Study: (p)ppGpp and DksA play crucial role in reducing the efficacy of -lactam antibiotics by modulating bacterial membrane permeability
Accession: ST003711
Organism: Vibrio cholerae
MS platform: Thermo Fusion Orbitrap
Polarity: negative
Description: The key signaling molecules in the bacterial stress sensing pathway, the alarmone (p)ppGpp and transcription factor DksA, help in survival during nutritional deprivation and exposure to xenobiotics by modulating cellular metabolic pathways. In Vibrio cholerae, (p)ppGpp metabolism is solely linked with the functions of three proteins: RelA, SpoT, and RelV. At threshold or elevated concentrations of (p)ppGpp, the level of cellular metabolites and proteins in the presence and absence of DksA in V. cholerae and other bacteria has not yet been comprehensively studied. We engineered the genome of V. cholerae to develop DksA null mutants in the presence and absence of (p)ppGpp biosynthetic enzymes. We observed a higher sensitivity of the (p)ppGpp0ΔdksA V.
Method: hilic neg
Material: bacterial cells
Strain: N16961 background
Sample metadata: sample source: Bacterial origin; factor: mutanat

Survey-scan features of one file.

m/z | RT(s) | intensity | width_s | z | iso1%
524.544 | 335 | 9.2e3 | 9 | - | -
103.040 | 335 | 8.8e3 | 37 | - | -
551.727 | 335 | 6.6e3 | 11 | - | -
170.911 | 335 | 6.4e3 | 48 | - | -
136.892 | 337 | 5.4e4 | 7 | - | -
184.831 | 337 | 4.4e4 | 7 | - | -
130.051 | 337 | 4.3e4 | 11 | - | -
220.971 | 337 | 4.2e4 | 7 | - | -
182.834 | 337 | 4.1e4 | 7 | - | -
153.869 | 337 | 3.9e4 | 12 | - | -
98.967 | 337 | 3.9e4 | 27 | - | -
164.839 | 337 | 3.7e4 | 5 | - | -
334.694 | 337 | 3.5e4 | 16 | - | -
303.050 | 337 | 2.9e4 | 9 | - | -
155.866 | 337 | 2.7e4 | 12 | - | -
314.726 | 337 | 2.5e4 | 9 | - | -
532.263 | 337 | 2.5e4 | 9 | 1 | 27
158.847 | 337 | 2.4e4 | 7 | - | -
318.061 | 337 | 2.2e4 | 9 | - | -
170.046 | 337 | 1.9e4 | 9 | - | -
461.226 | 337 | 1.7e4 | 7 | - | -
406.630 | 337 | 1.7e4 | 9 | - | -
209.067 | 337 | 1.7e4 | 11 | - | -
135.895 | 337 | 1.7e4 | 5 | - | -
222.968 | 337 | 1.5e4 | 9 | - | -
392.653 | 337 | 1.4e4 | 12 | - | -
166.860 | 337 | 1.3e4 | 12 | - | -
300.749 | 337 | 1.3e4 | 14 | - | -
392.908 | 337 | 1.3e4 | 11 | - | -
168.858 | 337 | 1.3e4 | 16 | - | -
464.588 | 337 | 1.2e4 | 9 | - | -
468.838 | 337 | 1.2e4 | 7 | - | -
303.002 | 337 | 1.2e4 | 9 | - | -
168.914 | 337 | 1.1e4 | 44 | - | -
466.841 | 337 | 9.5e3 | 9 | - | -
692.378 | 337 | 8.3e3 | 9 | - | -
203.023 | 337 | 8.2e3 | 30 | - | -
159.030 | 337 | 8.1e3 | 7 | - | -
404.632 | 337 | 7.9e3 | 11 | - | -
194.956 | 337 | 7.5e3 | 44 | - | -
112.040 | 337 | 6.0e3 | 39 | - | -
526.797 | 337 | 5.7e3 | 7 | - | -
178.842 | 337 | 5.0e3 | 28 | - | -
114.020 | 338 | 4.0e4 | 9 | - | -
318.976 | 338 | 3.3e4 | 12 | - | -
203.104 | 338 | 1.9e4 | 7 | - | -
256.156 | 338 | 1.5e4 | 14 | - | -
160.025 | 338 | 1.4e4 | 11 | - | -
320.973 | 338 | 1.2e4 | 9 | - | -
285.929 | 338 | 1.2e4 | 7 | - | -
394.906 | 338 | 1.0e4 | 9 | - | -
247.974 | 338 | 7.5e3 | 7 | - | -
159.066 | 338 | 6.1e3 | 46 | - | -
124.040 | 338 | 5.9e3 | 66 | - | -
144.973 | 340 | 2.8e4 | 55 | - | -
343.021 | 340 | 9.5e3 | 9 | - | -
172.025 | 340 | 9.1e3 | 9 | - | -
415.220 | 340 | 6.9e3 | 30 | - | -
212.033 | 340 | 6.6e3 | 12 | - | -
190.973 | 340 | 5.7e3 | 20 | - | -
108.021 | 340 | 5.5e3 | 27 | - | -
431.190 | 340 | 5.4e3 | 9 | - | -
99.045 | 340 | 5.4e3 | 66 | - | -
201.026 | 342 | 4.9e4 | 52 | 1 | 13
318.835 | 342 | 9.4e3 | 12 | - | -
206.947 | 342 | 8.6e3 | 12 | - | -
199.134 | 342 | 7.6e3 | 62 | - | -
304.992 | 342 | 6.7e3 | 11 | - | -
394.765 | 342 | 6.3e3 | 12 | - | -
452.724 | 342 | 6.3e3 | 11 | - | -
376.794 | 342 | 6.0e3 | 12 | - | -
378.791 | 342 | 5.7e3 | 21 | - | -
336.778 | 342 | 4.7e3 | 12 | - | -
236.971 | 344 | 1.5e4 | 43 | - | -
244.083 | 344 | 1.0e4 | 12 | - | -
152.986 | 344 | 1.0e4 | 5 | - | -
231.979 | 344 | 9.1e3 | 18 | - | -
136.863 | 344 | 8.3e3 | 12 | - | -
298.757 | 344 | 8.1e3 | 52 | - | -
468.698 | 344 | 7.4e3 | 12 | - | -
392.768 | 344 | 6.8e3 | 12 | - | -
320.833 | 344 | 6.6e3 | 20 | - | -
117.056 | 344 | 6.3e3 | 57 | - | -
220.996 | 344 | 5.8e3 | 32 | - | -
472.241 | 344 | 5.2e3 | 16 | - | -
176.981 | 344 | 4.8e3 | 43 | - | -
314.980 | 345 | 8.2e3 | 44 | - | -
312.734 | 345 | 7.6e3 | 46 | - | -
173.093 | 345 | 7.0e3 | 9 | - | -
224.824 | 345 | 6.6e3 | 14 | - | -
248.812 | 345 | 6.1e3 | 16 | - | -
374.687 | 345 | 6.1e3 | 11 | - | -
222.827 | 345 | 5.8e3 | 14 | - | -
185.046 | 347 | 5.5e4 | 11 | 1 | 10
141.056 | 347 | 4.3e4 | 11 | - | -
134.943 | 347 | 2.2e4 | 37 | - | -
143.978 | 347 | 1.1e4 | 52 | - | -
169.877 | 347 | 9.6e3 | 23 | - | -
295.034 | 347 | 6.4e3 | 12 | - | -
110.025 | 347 | 5.7e3 | 48 | - | -
320.804 | 347 | 5.7e3 | 27 | - | -
246.900 | 347 | 5.5e3 | 18 | - | -
155.071 | 347 | 5.2e3 | 20 | - | -
322.802 | 347 | 5.1e3 | 16 | - | -
223.020 | 347 | 5.0e3 | 25 | - | -
406.950 | 347 | 4.9e3 | 12 | - | -
93.009 | 347 | 4.7e3 | 53 | - | -
116.972 | 349 | 5.1e4 | 46 | - | -
97.066 | 349 | 3.8e4 | 11 | - | -
234.976 | 349 | 3.6e4 | 50 | - | -
261.055 | 349 | 3.0e4 | 7 | - | -
215.937 | 349 | 3.0e4 | 21 | - | -
131.071 | 349 | 1.0e4 | 53 | - | -
223.002 | 349 | 1.0e4 | 7 | - | -
314.731 | 349 | 9.7e3 | 52 | - | -
192.088 | 349 | 8.8e3 | 18 | - | -
335.039 | 349 | 8.1e3 | 14 | - | -
275.054 | 349 | 7.4e3 | 11 | - | -
136.863 | 349 | 7.1e3 | 18 | - | -
240.798 | 349 | 7.0e3 | 50 | - | -
159.103 | 349 | 6.8e3 | 50 | - | -
320.747 | 349 | 6.5e3 | 14 | - | -
296.760 | 349 | 6.4e3 | 16 | - | -
134.926 | 349 | 5.6e3 | 14 | - | -
352.945 | 349 | 5.3e3 | 12 | - | -
372.690 | 349 | 5.3e3 | 11 | - | -
157.087 | 351 | 2.9e4 | 152 | - | -
212.981 | 351 | 1.3e4 | 7 | - | -
170.833 | 351 | 1.1e4 | 7 | - | -
360.178 | 351 | 1.1e4 | 11 | - | -
417.572 | 351 | 1.1e4 | 12 | - | -
254.968 | 351 | 1.0e4 | 32 | - | -
229.030 | 351 | 8.8e3 | 9 | - | -
238.994 | 351 | 8.0e3 | 34 | - | -
238.801 | 351 | 7.8e3 | 50 | - | -
168.836 | 351 | 7.6e3 | 7 | - | -
352.862 | 351 | 7.0e3 | 9 | - | -
215.010 | 351 | 6.2e3 | 32 | - | -
230.840 | 351 | 6.0e3 | 16 | - | -
183.103 | 351 | 5.5e3 | 34 | - | -
169.087 | 351 | 5.0e3 | 34 | - | -
368.893 | 351 | 5.0e3 | 11 | - | -
784.150 | 352 | 4.4e4 | 11 | 1 | 29
115.040 | 352 | 3.6e4 | 142 | - | -
85.029 | 352 | 2.1e4 | 30 | - | -
155.046 | 352 | 1.7e4 | 14 | - | -
118.969 | 352 | 1.5e4 | 37 | - | -
174.992 | 352 | 1.3e4 | 21 | - | -
270.859 | 352 | 1.2e4 | 14 | - | -
439.585 | 352 | 1.0e4 | 9 | - | -
330.167 | 352 | 9.6e3 | 27 | - | -
175.061 | 352 | 7.7e3 | 27 | - | -
427.220 | 352 | 7.6e3 | 9 | - | -
166.015 | 352 | 7.4e3 | 23 | - | -
262.846 | 352 | 7.4e3 | 16 | - | -
144.066 | 352 | 7.2e3 | 52 | - | -
294.903 | 352 | 7.2e3 | 9 | - | -
344.791 | 352 | 6.9e3 | 14 | - | -
403.184 | 352 | 6.6e3 | 12 | - | -
246.814 | 352 | 6.1e3 | 16 | - | -
328.817 | 352 | 5.8e3 | 12 | - | -
286.890 | 352 | 5.6e3 | 16 | - | -
151.040 | 352 | 5.5e3 | 71 | - | -
188.056 | 354 | 4.6e4 | 7 | - | -
135.019 | 354 | 3.9e4 | 18 | - | -
205.083 | 354 | 2.8e4 | 7 | - | -
346.162 | 354 | 1.5e4 | 14 | - | -
277.087 | 354 | 1.1e4 | 9 | - | -
301.152 | 354 | 9.0e3 | 12 | - | -
254.885 | 354 | 7.6e3 | 14 | - | -
112.999 | 354 | 6.7e3 | 37 | - | -
368.836 | 354 | 6.6e3 | 14 | - | -
356.183 | 354 | 5.6e3 | 11 | - | -
346.789 | 354 | 5.5e3 | 16 | - | -
153.030 | 354 | 5.3e3 | 27 | - | -
132.067 | 354 | 5.3e3 | 9 | - | -
130.051 | 356 | 2.5e4 | 11 | - | -
425.569 | 356 | 2.5e4 | 7 | - | -
316.152 | 356 | 2.3e4 | 21 | - | -
189.088 | 356 | 2.2e4 | 11 | - | -
156.030 | 356 | 2.1e4 | 9 | - | -
374.087 | 356 | 1.4e4 | 11 | - | -
332.146 | 356 | 1.4e4 | 16 | - | -
436.207 | 356 | 1.3e4 | 7 | - | -
347.003 | 356 | 9.7e3 | 7 | - | -
228.929 | 356 | 8.9e3 | 20 | - | -
138.970 | 356 | 8.9e3 | 7 | - | -
246.110 | 356 | 7.4e3 | 18 | - | -
241.181 | 356 | 4.9e3 | 11 | - | -
257.935 | 358 | 4.6e4 | 5 | - | -
241.960 | 358 | 2.8e4 | 5 | - | -
160.025 | 358 | 1.5e4 | 18 | - | -
259.932 | 358 | 1.5e4 | 5 | - | -
133.034 | 358 | 1.3e4 | 11 | - | -
538.046 | 360 | 5.7e4 | 5 | - | -
406.967 | 360 | 5.1e4 | 5 | - | -
281.979 | 360 | 4.3e4 | 14 | - | -
72.993 | 360 | 4.3e4 | 9 | - | -
339.046 | 360 | 4.3e4 | 9 | 2 | 24
352.997 | 360 | 4.2e4 | 14 | - | -
644.031 | 360 | 2.9e4 | 9 | - | -
354.994 | 360 | 2.3e4 | 14 | - | -
596.021 | 360 | 2.3e4 | 9 | - | -
204.005 | 360 | 2.1e4 | 12 | - | -
337.063 | 360 | 2.0e4 | 5 | - | -
230.007 | 360 | 2.0e4 | 11 | - | -
399.047 | 360 | 2.0e4 | 11 | - | -
221.976 | 360 | 1.9e4 | 12 | - | -
766.108 | 360 | 1.9e4 | 9 | - | -
743.075 | 360 | 1.9e4 | 5 | - | -
539.266 | 360 | 1.9e4 | 7 | 2 | 50
378.098 | 360 | 1.8e4 | 11 | - | -
302.136 | 360 | 1.7e4 | 14 | - | -
373.173 | 360 | 1.5e4 | 14 | - | -
278.088 | 360 | 1.1e4 | 7 | - | -
146.149 | 360 | 1.1e4 | 7 | - | -
487.216 | 360 | 1.0e4 | 7 | - | -
415.184 | 360 | 9.9e3 | 7 | - | -
293.099 | 361 | 4.9e4 | 11 | - | -
358.144 | 361 | 4.8e4 | 9 | 2 | 32
146.068 | 361 | 4.7e4 | 12 | - | -
133.033 | 361 | 4.1e4 | 14 | - | -
181.986 | 361 | 4.0e4 | 9 | - | -
234.062 | 361 | 4.0e4 | 11 | - | -
191.067 | 361 | 3.7e4 | 7 | - | -
193.035 | 361 | 3.2e4 | 9 | - | -
146.023 | 361 | 2.4e4 | 11 | - | -
218.067 | 361 | 2.4e4 | 11 | - | -
132.994 | 361 | 2.0e4 | 18 | - | -
146.027 | 361 | 1.8e4 | 12 | - | -
186.017 | 361 | 1.7e4 | 9 | - | -
274.057 | 361 | 1.6e4 | 7 | - | -
791.084 | 361 | 1.5e4 | 7 | - | -
248.078 | 361 | 1.4e4 | 7 | - | -
359.157 | 361 | 1.4e4 | 7 | - | -
459.210 | 361 | 1.3e4 | 7 | - | -
261.987 | 361 | 1.3e4 | 9 | - | -
200.056 | 361 | 1.3e4 | 18 | - | -
357.251 | 361 | 1.1e4 | 9 | - | -
186.000 | 361 | 1.0e4 | 12 | - | -
232.094 | 361 | 8.6e3 | 9 | - | -
288.120 | 361 | 8.1e3 | 7 | - | -
125.900 | 361 | 7.2e3 | 32 | - | -
170.044 | 361 | 7.0e3 | 14 | - | -
351.998 | 361 | 6.7e3 | 9 | - | -
161.009 | 361 | 6.0e3 | 9 | - | -
202.035 | 361 | 5.5e3 | 9 | - | -
302.534 | 363 | 5.7e4 | 9 | - | -
149.009 | 363 | 4.2e4 | 9 | - | -
319.925 | 363 | 4.2e4 | 11 | - | -
157.014 | 363 | 3.9e4 | 9 | - | -
246.062 | 363 | 3.9e4 | 9 | - | -
389.079 | 363 | 3.1e4 | 9 | - | -
189.040 | 363 | 2.6e4 | 9 | - | -
123.902 | 363 | 2.4e4 | 16 | - | -
133.028 | 363 | 2.3e4 | 11 | - | -
145.577 | 363 | 2.1e4 | 9 | - | -
266.005 | 363 | 1.9e4 | 14 | - | -
134.866 | 363 | 1.9e4 | 14 | - | -
488.960 | 363 | 1.7e4 | 7 | - | -
401.919 | 363 | 1.2e4 | 7 | - | -
187.025 | 363 | 1.1e4 | 7 | - | -
225.004 | 363 | 1.0e4 | 12 | - | -
364.100 | 363 | 8.6e3 | 12 | - | -
125.024 | 363 | 6.0e3 | 12 | - | -
210.992 | 365 | 5.2e4 | 9 | - | -
523.168 | 365 | 4.7e4 | 7 | - | -
380.095 | 365 | 3.8e4 | 11 | - | -
373.100 | 365 | 3.6e4 | 9 | - | -
466.978 | 365 | 3.6e4 | 9 | - | -
455.098 | 365 | 3.5e4 | 14 | - | -
134.865 | 365 | 3.4e4 | 16 | - | -
303.951 | 365 | 2.9e4 | 9 | - | -
417.893 | 365 | 2.5e4 | 7 | - | -
179.020 | 365 | 2.5e4 | 12 | - | -
273.997 | 365 | 2.3e4 | 12 | - | -
183.971 | 365 | 2.3e4 | 11 | - | -
218.031 | 365 | 2.2e4 | 7 | - | -
245.971 | 365 | 2.2e4 | 11 | - | -
209.030 | 365 | 2.1e4 | 9 | - | -
297.083 | 365 | 2.0e4 | 7 | - | -
231.099 | 365 | 1.8e4 | 9 | - | -
192.991 | 365 | 1.7e4 | 9 | - | -
262.057 | 365 | 1.7e4 | 7 | - | -
209.009 | 365 | 1.6e4 | 11 | - | -
360.070 | 365 | 1.6e4 | 7 | - | -
232.046 | 365 | 1.6e4 | 11 | - | -
321.050 | 365 | 1.5e4 | 7 | - | -
574.060 | 365 | 1.5e4 | 7 | - | -
186.041 | 365 | 1.4e4 | 9 | - | -
244.046 | 365 | 1.2e4 | 7 | - | -
455.849 | 365 | 1.1e4 | 7 | - | -
236.041 | 365 | 1.1e4 | 7 | - | -
118.998 | 365 | 1.1e4 | 21 | - | -
531.065 | 365 | 1.0e4 | 11 | - | -
230.031 | 365 | 8.8e3 | 7 | - | -
302.100 | 365 | 7.4e3 | 12 | - | -
129.032 | 365 | 7.3e3 | 9 | - | -
171.066 | 365 | 6.5e3 | 39 | - | -
185.093 | 365 | 6.2e3 | 16 | - | -
144.066 | 365 | 6.0e3 | 14 | - | -
146.024 | 367 | 5.5e4 | 11 | - | -
173.057 | 367 | 5.1e4 | 12 | - | -
132.868 | 367 | 5.0e4 | 18 | - | -
475.131 | 367 | 4.7e4 | 11 | 1 | 15
204.015 | 367 | 4.6e4 | 7 | - | -
165.019 | 367 | 4.4e4 | 90 | - | -
228.049 | 367 | 4.4e4 | 12 | - | -
344.040 | 367 | 4.3e4 | 7 | - | -
330.061 | 367 | 4.2e4 | 12 | - | -
87.009 | 367 | 3.4e4 | 44 | - | -
364.935 | 367 | 3.1e4 | 9 | - | -
203.020 | 367 | 3.0e4 | 11 | - | -
414.021 | 367 | 3.0e4 | 11 | - | -
495.101 | 367 | 3.0e4 | 5 | - | -
216.910 | 367 | 2.7e4 | 9 | - | -
356.016 | 367 | 2.7e4 | 14 | - | -
156.067 | 367 | 2.0e4 | 16 | - | -
310.985 | 367 | 1.8e4 | 7 | - | -
406.543 | 367 | 1.7e4 | 9 | - | -
274.105 | 367 | 1.7e4 | 11 | - | -
493.109 | 367 | 1.6e4 | 11 | - | -
383.015 | 367 | 1.5e4 | 7 | - | -
215.104 | 367 | 1.5e4 | 16 | - | -
208.002 | 367 | 1.4e4 | 12 | - | -
182.009 | 367 | 1.4e4 | 14 | - | -
712.844 | 367 | 1.3e4 | 7 | - | -
385.031 | 367 | 1.3e4 | 9 | - | -
243.028 | 367 | 1.2e4 | 16 | - | -
325.033 | 367 | 1.1e4 | 12 | - | -
481.979 | 367 | 1.1e4 | 9 | - | -
470.082 | 367 | 1.0e4 | 7 | - | -
260.089 | 367 | 1.0e4 | 12 | - | -
256.023 | 367 | 9.7e3 | 11 | - | -
241.003 | 367 | 9.5e3 | 7 | - | -
236.078 | 367 | 8.5e3 | 12 | - | -
458.952 | 367 | 8.2e3 | 7 | - | -
125.899 | 367 | 7.5e3 | 28 | - | -
298.033 | 367 | 7.3e3 | 7 | - | -
444.023 | 368 | 4.8e4 | 9 | - | -
291.084 | 368 | 3.7e4 | 25 | - | -
402.668 | 368 | 3.3e4 | 9 | - | -
166.975 | 368 | 3.1e4 | 19 | - | -
620.054 | 368 | 3.1e4 | 7 | - | -
210.004 | 368 | 2.6e4 | 14 | - | -
343.050 | 368 | 2.3e4 | 9 | - | -
268.916 | 368 | 2.2e4 | 12 | - | -
354.000 | 368 | 2.2e4 | 16 | - | -
225.999 | 368 | 2.2e4 | 7 | - | -
178.072 | 368 | 2.1e4 | 14 | - | -
516.054 | 368 | 2.0e4 | 14 | - | -
306.930 | 368 | 1.9e4 | 12 | - | -
110.985 | 368 | 1.9e4 | 12 | - | -
270.932 | 368 | 1.8e4 | 16 | - | -
328.937 | 368 | 1.8e4 | 19 | - | -
256.997 | 368 | 1.8e4 | 7 | - | -
194.937 | 368 | 1.6e4 | 19 | - | -
304.914 | 368 | 1.3e4 | 9 | - | -
665.145 | 368 | 1.2e4 | 9 | - | -
136.964 | 368 | 1.2e4 | 27 | - | -
221.030 | 368 | 1.2e4 | 12 | - | -
233.030 | 368 | 9.9e3 | 16 | - | -
509.731 | 368 | 9.3e3 | 7 | - | -
477.113 | 368 | 7.9e3 | 9 | - | -
241.094 | 368 | 7.5e3 | 11 | - | -
493.027 | 370 | 4.8e4 | 11 | - | -
618.086 | 370 | 3.6e4 | 9 | - | -
495.042 | 370 | 3.6e4 | 11 | - | -
363.611 | 370 | 2.5e4 | 7 | - | -
403.076 | 370 | 2.5e4 | 9 | - | -
405.092 | 370 | 2.1e4 | 7 | - | -
499.107 | 370 | 2.1e4 | 9 | - | -
463.097 | 370 | 2.0e4 | 11 | - | -
356.992 | 370 | 1.9e4 | 26 | - | -
497.091 | 370 | 1.9e4 | 9 | - | -
289.104 | 370 | 1.9e4 | 7 | - | -
215.067 | 370 | 1.6e4 | 16 | - | -
160.061 | 370 | 1.6e4 | 11 | - | -
588.075 | 370 | 1.5e4 | 7 | - | -
413.024 | 370 | 1.3e4 | 7 | - | -
287.017 | 370 | 1.2e4 | 11 | - | -
347.053 | 370 | 9.6e3 | 16 | - | -
688.172 | 370 | 8.9e3 | 7 | - | -
363.034 | 372 | 5.0e4 | 16 | - | -
442.053 | 372 | 4.8e4 | 11 | 2 | 29
318.512 | 372 | 4.7e4 | 9 | - | -
553.048 | 372 | 3.7e4 | 12 | - | -
614.642 | 372 | 2.7e4 | 7 | 2 | 44
576.075 | 372 | 2.1e4 | 11 | - | -
360.985 | 372 | 1.7e4 | 7 | - | -
518.070 | 372 | 1.7e4 | 11 | - | -
765.101 | 372 | 1.6e4 | 11 | - | -
271.034 | 372 | 1.5e4 | 9 | - | -
329.031 | 372 | 1.5e4 | 9 | - | -
304.115 | 372 | 1.4e4 | 16 | - | -
472.063 | 372 | 1.2e4 | 7 | - | -
449.060 | 372 | 1.1e4 | 11 | - | -
479.011 | 372 | 8.8e3 | 7 | - | -
283.105 | 372 | 8.3e3 | 7 | - | -
217.083 | 374 | 5.8e4 | 9 | - | -
